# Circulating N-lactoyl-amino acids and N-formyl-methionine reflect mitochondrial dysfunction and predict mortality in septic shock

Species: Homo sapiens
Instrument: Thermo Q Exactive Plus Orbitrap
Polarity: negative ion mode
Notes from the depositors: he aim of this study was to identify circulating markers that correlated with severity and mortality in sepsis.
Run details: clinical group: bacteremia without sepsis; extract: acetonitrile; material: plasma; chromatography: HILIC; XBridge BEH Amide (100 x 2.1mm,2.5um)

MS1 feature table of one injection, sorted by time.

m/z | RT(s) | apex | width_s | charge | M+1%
312.891 | 742 | 3.3e4 | 116 | - | -
91.030 | 743 | 1.2e5 | 18 | - | -
252.925 | 750 | 1.2e5 | 131 | - | -
194.897 | 752 | 3.2e4 | 21 | - | -
74.025 | 756 | 5.2e4 | 8 | - | -
105.047 | 761 | 3.7e4 | 443 | - | -
191.029 | 764 | 3.2e4 | 28 | - | -
91.030 | 765 | 1.1e5 | 25 | - | -
74.025 | 765 | 5.0e4 | 21 | - | -
116.973 | 767 | 4.7e4 | 34 | - | -
194.897 | 768 | 3.9e4 | 33 | - | -
194.898 | 781 | 4.9e4 | 29 | - | -
91.030 | 783 | 1.1e5 | 11 | - | -
91.030 | 792 | 1.0e5 | 7 | - | -
143.916 | 797 | 2.0e5 | 125 | - | -
74.025 | 798 | 4.8e4 | 5 | - | -
91.030 | 804 | 1.1e5 | 11 | - | -
194.897 | 804 | 6.3e4 | 37 | - | -
116.924 | 804 | 3.2e4 | 49 | - | -
99.926 | 809 | 1.2e5 | 109 | - | -
74.025 | 812 | 5.5e4 | 12 | - | -
77.016 | 812 | 4.0e4 | 418 | - | -
330.902 | 812 | 3.2e4 | 43 | - | -
134.895 | 813 | 6.0e4 | 93 | - | -
274.890 | 813 | 2.9e4 | 93 | - | -
91.030 | 815 | 1.2e5 | 13 | - | -
196.895 | 815 | 3.1e4 | 47 | - | -
74.025 | 817 | 5.3e4 | 12 | - | -
274.881 | 818 | 1.2e5 | 89 | - | -
196.910 | 818 | 1.1e5 | 91 | - | -
428.838 | 818 | 4.9e4 | 79 | 1 | 29
255.881 | 819 | 6.5e4 | 108 | - | -
368.871 | 819 | 3.5e4 | 70 | - | -
351.870 | 819 | 3.5e4 | 60 | - | -
273.891 | 821 | 1.6e5 | 101 | - | -
194.913 | 821 | 5.3e4 | 54 | - | -
195.913 | 821 | 4.6e4 | 76 | - | -
194.898 | 823 | 6.7e4 | 43 | - | -
216.854 | 823 | 4.2e4 | 55 | - | -
116.932 | 823 | 3.3e4 | 84 | - | -
177.903 | 823 | 3.1e4 | 79 | - | -
91.030 | 825 | 1.2e5 | 9 | - | -
194.915 | 825 | 6.6e4 | 91 | - | -
194.995 | 825 | 3.6e4 | 18 | - | -
270.889 | 826 | 7.0e4 | 87 | - | -
194.818 | 826 | 2.9e4 | 12 | - | -
197.903 | 827 | 4.7e4 | 91 | - | -
117.929 | 829 | 5.8e5 | 93 | - | -
192.911 | 829 | 4.6e5 | 88 | - | -
284.920 | 829 | 9.5e4 | 93 | - | -
351.860 | 829 | 6.0e4 | 79 | - | -
74.025 | 829 | 5.6e4 | 9 | - | -
352.858 | 829 | 3.6e4 | 91 | - | -
273.883 | 830 | 2.7e5 | 92 | - | -
350.861 | 830 | 2.4e5 | 87 | - | -
91.030 | 830 | 1.2e5 | 13 | - | -
290.894 | 830 | 2.9e4 | 72 | - | -
118.927 | 834 | 1.5e5 | 91 | - | -
118.933 | 834 | 4.6e4 | 84 | - | -
194.815 | 834 | 3.7e4 | 21 | - | -
236.953 | 835 | 1.8e5 | 93 | - | -
194.899 | 836 | 6.0e4 | 17 | - | -
114.934 | 838 | 2.7e5 | 91 | - | -
74.025 | 839 | 5.1e4 | 10 | - | -
176.895 | 840 | 4.3e4 | 100 | - | -
234.976 | 842 | 9.8e4 | 118 | - | -
199.007 | 842 | 9.8e4 | 453 | - | -
194.897 | 843 | 6.6e4 | 28 | - | -
132.020 | 843 | 6.3e4 | 498 | - | -
217.003 | 844 | 6.9e4 | 69 | - | -
292.946 | 846 | 1.8e5 | 136 | - | -
248.973 | 847 | 1.5e5 | 22 | - | -
90.010 | 847 | 1.3e5 | 83 | - | -
467.141 | 847 | 4.3e4 | 13 | 1 | 32
293.176 | 848 | 3.6e5 | 10 | 1 | 18
91.030 | 848 | 2.1e5 | 9 | - | -
75.009 | 849 | 2.6e5 | 548 | - | -
130.061 | 849 | 2.8e4 | 234 | - | -
222.968 | 851 | 5.1e4 | 38 | - | -
92.975 | 851 | 3.3e4 | 303 | - | -
100.004 | 852 | 9.6e4 | 490 | - | -
124.040 | 852 | 6.8e4 | 410 | - | -
199.170 | 852 | 6.6e4 | 12 | - | -
213.186 | 852 | 3.1e4 | 5 | - | -
268.902 | 852 | 2.9e4 | 86 | - | -
87.020 | 853 | 1.4e5 | 440 | 1 | 9
265.148 | 853 | 1.1e5 | 7 | - | -
297.153 | 853 | 4.0e4 | 7 | - | -
229.002 | 853 | 3.6e4 | 80 | - | -
271.228 | 853 | 2.9e4 | 7 | - | -
115.040 | 855 | 1.9e5 | 522 | - | -
325.184 | 855 | 1.7e5 | 7 | - | -
311.169 | 855 | 1.4e5 | 7 | - | -
227.202 | 855 | 8.6e4 | 8 | - | -
143.071 | 855 | 6.0e4 | 519 | - | -
241.217 | 855 | 5.4e4 | 7 | - | -
297.244 | 855 | 3.6e4 | 5 | - | -
299.259 | 855 | 3.2e4 | 7 | - | -
232.979 | 856 | 6.6e5 | 169 | - | -
91.030 | 856 | 3.7e5 | 20 | - | -
220.971 | 856 | 1.2e5 | 97 | - | -
122.025 | 856 | 1.1e5 | 170 | - | -
120.057 | 856 | 7.9e4 | 14 | - | -
281.249 | 856 | 6.9e4 | 7 | - | -
233.978 | 856 | 6.8e4 | 144 | - | -
339.200 | 856 | 6.8e4 | 7 | - | -
116.025 | 856 | 6.7e4 | 12 | - | -
144.057 | 856 | 5.6e4 | 10 | - | -
128.045 | 856 | 4.7e4 | 201 | - | -
269.249 | 856 | 4.2e4 | 7 | - | -
157.052 | 856 | 4.2e4 | 13 | - | -
221.155 | 856 | 2.9e4 | 10 | - | -
92.026 | 857 | 1.3e5 | 83 | - | -
118.041 | 857 | 1.3e5 | 17 | - | -
304.928 | 857 | 1.2e5 | 92 | - | -
352.213 | 857 | 9.9e4 | 8 | 1 | 20
130.041 | 857 | 8.5e4 | 13 | - | -
74.025 | 857 | 7.1e4 | 21 | - | -
142.041 | 857 | 6.3e4 | 12 | - | -
132.057 | 857 | 5.4e4 | 14 | - | -
235.122 | 857 | 4.4e4 | 7 | - | -
156.057 | 857 | 2.9e4 | 14 | - | -
246.958 | 857 | 2.9e4 | 251 | - | -
227.005 | 859 | 4.9e5 | 114 | 1 | 3
167.983 | 859 | 8.9e4 | 94 | - | -
156.998 | 859 | 6.0e4 | 150 | - | -
228.005 | 859 | 5.2e4 | 48 | - | -
292.192 | 859 | 3.1e4 | 8 | - | -
244.961 | 860 | 1.1e5 | 85 | - | -
172.063 | 860 | 3.1e4 | 14 | - | -
262.955 | 864 | 6.5e4 | 59 | - | -
391.289 | 864 | 6.1e4 | 8 | 1 | 30
293.945 | 864 | 3.0e4 | 127 | - | -
119.035 | 865 | 3.8e5 | 514 | - | -
116.973 | 865 | 7.1e4 | 29 | - | -
226.951 | 865 | 3.9e4 | 67 | - | -
168.981 | 867 | 6.5e4 | 72 | - | -
118.918 | 869 | 2.0e5 | 30 | - | -
122.025 | 869 | 9.6e4 | 5 | - | -
351.012 | 869 | 5.5e4 | 43 | - | -
328.985 | 869 | 3.6e4 | 44 | - | -
285.990 | 870 | 7.3e4 | 58 | - | -
74.025 | 870 | 5.9e4 | 7 | - | -
114.980 | 870 | 4.5e4 | 68 | - | -
246.981 | 872 | 1.3e5 | 52 | - | -
164.012 | 872 | 6.0e4 | 46 | - | -
214.969 | 872 | 3.3e4 | 114 | - | -
189.090 | 872 | 3.2e4 | 18 | - | -
336.964 | 873 | 4.9e4 | 56 | - | -
278.001 | 873 | 4.2e4 | 75 | - | -
196.984 | 874 | 3.5e4 | 59 | - | -
231.006 | 874 | 3.0e4 | 92 | - | -
220.945 | 876 | 6.0e4 | 66 | - | -
102.064 | 876 | 5.0e4 | 83 | - | -
116.972 | 878 | 8.6e4 | 12 | - | -
276.943 | 880 | 5.1e4 | 47 | - | -
216.854 | 880 | 3.0e4 | 24 | - | -
313.053 | 881 | 6.1e4 | 37 | - | -
286.974 | 881 | 3.2e4 | 43 | - | -
257.016 | 882 | 4.9e4 | 59 | - | -
233.924 | 884 | 1.1e5 | 130 | - | -
248.987 | 884 | 6.9e4 | 58 | - | -
184.995 | 884 | 4.2e4 | 64 | - | -
374.328 | 885 | 6.6e4 | 10 | - | -
314.929 | 885 | 6.1e4 | 102 | - | -
364.889 | 885 | 5.2e4 | 69 | - | -
186.077 | 885 | 4.4e4 | 71 | - | -
312.899 | 885 | 4.3e4 | 67 | - | -
295.086 | 885 | 3.5e4 | 55 | - | -
173.958 | 886 | 6.5e5 | 140 | 1 | 15
116.972 | 887 | 8.7e4 | 12 | - | -
252.979 | 887 | 6.0e4 | 67 | - | -
172.950 | 887 | 4.6e4 | 82 | - | -
310.902 | 889 | 3.4e5 | 86 | - | -
292.892 | 889 | 2.5e5 | 80 | - | -
348.935 | 889 | 6.7e4 | 30 | 1 | 28
370.869 | 889 | 6.7e4 | 107 | 1 | 29
156.944 | 889 | 6.7e4 | 88 | - | -
74.025 | 889 | 6.5e4 | 33 | - | -
293.891 | 889 | 5.0e4 | 76 | - | -
381.977 | 889 | 3.3e4 | 30 | - | -
234.922 | 890 | 7.2e4 | 92 | - | -
414.876 | 890 | 5.0e4 | 22 | - | -
294.888 | 890 | 3.2e4 | 80 | - | -
136.936 | 890 | 3.0e4 | 98 | - | -
174.955 | 891 | 4.5e5 | 138 | - | -
286.912 | 891 | 3.2e5 | 77 | - | -
254.961 | 891 | 2.5e5 | 59 | - | -
256.961 | 891 | 1.3e5 | 45 | - | -
418.902 | 891 | 1.2e5 | 37 | - | -
311.902 | 891 | 7.0e4 | 72 | - | -
334.939 | 891 | 5.7e4 | 38 | - | -
172.952 | 891 | 5.3e4 | 80 | - | -
172.966 | 891 | 4.9e4 | 106 | - | -
474.843 | 891 | 4.7e4 | 20 | 1 | 43
299.972 | 891 | 4.0e4 | 45 | - | -
278.997 | 891 | 3.4e4 | 35 | - | -
144.067 | 894 | 5.6e4 | 77 | - | -
287.912 | 894 | 4.6e4 | 73 | - | -
268.131 | 894 | 3.9e4 | 53 | - | -
